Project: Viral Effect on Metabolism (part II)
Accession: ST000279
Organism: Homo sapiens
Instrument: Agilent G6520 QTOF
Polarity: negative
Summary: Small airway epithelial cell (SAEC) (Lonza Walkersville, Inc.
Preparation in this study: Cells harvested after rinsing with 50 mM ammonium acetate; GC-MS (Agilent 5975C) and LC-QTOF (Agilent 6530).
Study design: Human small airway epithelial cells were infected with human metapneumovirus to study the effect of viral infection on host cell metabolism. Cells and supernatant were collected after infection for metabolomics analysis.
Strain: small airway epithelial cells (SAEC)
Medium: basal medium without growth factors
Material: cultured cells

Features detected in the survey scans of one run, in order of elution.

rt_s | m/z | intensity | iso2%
651 | 205.054 | 2.8e3 | -
651 | 380.989 | 1.3e3 | -
651 | 401.939 | 1.3e3 | -
652 | 349.094 | 2.3e3 | -
652 | 450.977 | 1.6e3 | -
652 | 440.860 | 1.6e3 | -
652 | 376.906 | 1.6e3 | -
652 | 538.303 | 1.2e3 | -
653 | 339.046 | 2.5e3 | -
653 | 608.367 | 1.3e3 | -
653 | 242.948 | 1.3e3 | -
653 | 612.796 | 1.2e3 | -
654 | 269.039 | 2.1e3 | -
654 | 506.831 | 1.7e3 | -
655 | 352.943 | 3.6e3 | -
655 | 434.947 | 2.2e3 | -
655 | 218.986 | 1.6e3 | -
655 | 591.330 | 1.4e3 | -
655 | 434.854 | 1.3e3 | -
656 | 310.932 | 2.8e3 | -
656 | 246.899 | 1.7e3 | -
656 | 474.958 | 1.4e3 | -
656 | 287.099 | 1.3e3 | -
657 | 515.296 | 1.7e3 | -
657 | 527.143 | 1.4e3 | -
658 | 280.978 | 3.6e3 | -
658 | 156.954 | 3.1e3 | -
658 | 269.042 | 2.2e3 | -
658 | 353.022 | 1.3e3 | -
658 | 415.152 | 1.2e3 | -
658 | 354.856 | 1.2e3 | -
658 | 325.035 | 1.2e3 | -
659 | 132.998 | 1.7e3 | -
659 | 329.062 | 1.6e3 | -
659 | 222.931 | 1.6e3 | -
659 | 340.990 | 1.4e3 | -
659 | 456.834 | 1.3e3 | -
659 | 238.959 | 1.3e3 | -
660 | 258.986 | 2.4e3 | -
660 | 276.942 | 1.8e3 | -
660 | 382.990 | 1.4e3 | -
660 | 390.250 | 1.4e3 | -
660 | 351.093 | 1.3e3 | -
661 | 368.975 | 3.3e3 | -
661 | 339.042 | 2.4e3 | -
661 | 281.248 | 1.8e3 | -
661 | 608.376 | 1.4e3 | -
662 | 134.973 | 1.9e3 | -
662 | 98.952 | 1.9e3 | -
662 | 286.907 | 1.7e3 | -
662 | 297.042 | 1.5e3 | -
662 | 448.266 | 1.4e3 | -
662 | 194.059 | 1.2e3 | -
663 | 143.021 | 1.7e3 | -
663 | 365.103 | 1.4e3 | -
663 | 309.027 | 1.3e3 | -
663 | 165.017 | 1.3e3 | -
663 | 201.025 | 1.2e3 | -
663 | 466.955 | 1.2e3 | -
664 | 291.097 | 2.7e3 | -
664 | 352.860 | 2.3e3 | -
664 | 345.081 | 2.0e3 | -
664 | 129.044 | 1.3e3 | -
665 | 146.046 | 3.4e3 | -
665 | 177.985 | 1.5e3 | -
665 | 518.958 | 1.3e3 | -
666 | 164.978 | 2.8e3 | -
666 | 365.252 | 1.5e3 | -
666 | 178.984 | 1.5e3 | -
666 | 435.281 | 1.3e3 | -
666 | 377.184 | 1.2e3 | -
667 | 334.138 | 1.6e3 | -
667 | 412.992 | 1.5e3 | -
667 | 325.032 | 1.5e3 | -
667 | 248.049 | 1.5e3 | -
668 | 274.056 | 2.1e3 | -
668 | 358.166 | 1.5e3 | -
668 | 497.271 | 1.4e3 | -
668 | 244.982 | 1.3e3 | -
669 | 253.073 | 3.5e3 | -
669 | 345.003 | 3.4e3 | -
669 | 255.026 | 2.3e3 | -
670 | 487.284 | 2.1e3 | -
670 | 511.316 | 2.0e3 | -
670 | 489.294 | 1.8e3 | -
670 | 417.268 | 1.4e3 | -
671 | 165.019 | 1.6e3 | -
672 | 350.868 | 2.4e3 | -
672 | 373.001 | 2.2e3 | -
672 | 232.923 | 1.8e3 | -
673 | 307.027 | 1.8e3 | -
673 | 343.131 | 1.5e3 | -
674 | 330.981 | 1.8e3 | -
674 | 199.170 | 1.5e3 | -
674 | 478.963 | 1.5e3 | -
674 | 349.036 | 1.4e3 | -
674 | 384.956 | 1.4e3 | -
674 | 351.093 | 1.4e3 | -
674 | 476.319 | 1.2e3 | -
675 | 502.248 | 1.4e3 | -
